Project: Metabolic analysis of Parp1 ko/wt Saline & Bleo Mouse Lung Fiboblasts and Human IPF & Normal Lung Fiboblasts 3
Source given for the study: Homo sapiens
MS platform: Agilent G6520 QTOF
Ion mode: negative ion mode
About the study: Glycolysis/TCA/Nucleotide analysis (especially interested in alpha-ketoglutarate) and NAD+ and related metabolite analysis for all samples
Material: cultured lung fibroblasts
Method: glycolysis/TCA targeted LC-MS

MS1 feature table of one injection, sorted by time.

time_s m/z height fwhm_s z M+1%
11 181.008 6.5e2 14 - -
14 935.966 1.3e3 5 - -
15 1046.013 9.0e2 9 - -
15 113.021 6.4e2 14 - -
16 481.962 6.5e2 26 - -
17 152.933 7.2e2 11 - -
19 985.006 5.8e2 18 - -
21 723.977 6.8e2 7 - -
21 177.039 5.8e2 10 - -
23 121.034 1.2e3 31 - -
23 305.249 8.3e2 29 - -
26 177.036 6.9e2 12 - -
27 151.053 9.3e2 46 - -
27 1034.990 7.9e2 86 - -
27 113.022 7.8e2 10 - -
27 345.011 6.8e2 20 - -
27 199.169 6.2e2 22 - -
29 345.085 7.1e2 5 - -
29 276.049 6.2e2 19 - -
30 325.016 6.9e2 26 - -
31 757.981 8.7e2 17 - -
31 209.070 7.2e2 53 - -
31 984.988 6.1e2 19 - -
32 116.971 1.5e3 102 - -
33 152.932 7.6e2 8 - -
33 94.924 5.9e2 35 - -
33 173.956 5.8e2 20 - -
34 235.176 9.4e2 20 - -
36 185.153 5.8e2 25 - -
37 177.041 9.5e2 11 - -
37 271.087 6.1e2 26 - -
39 269.247 1.0e3 8 - -
39 262.063 7.6e2 30 - -
39 780.022 6.7e2 12 - -
39 225.081 6.0e2 6 - -
40 347.011 7.2e2 15 - -
40 199.169 6.8e2 22 - -
41 171.101 1.1e3 69 - -
41 311.165 9.4e2 12 - -
42 603.962 6.8e2 14 - -
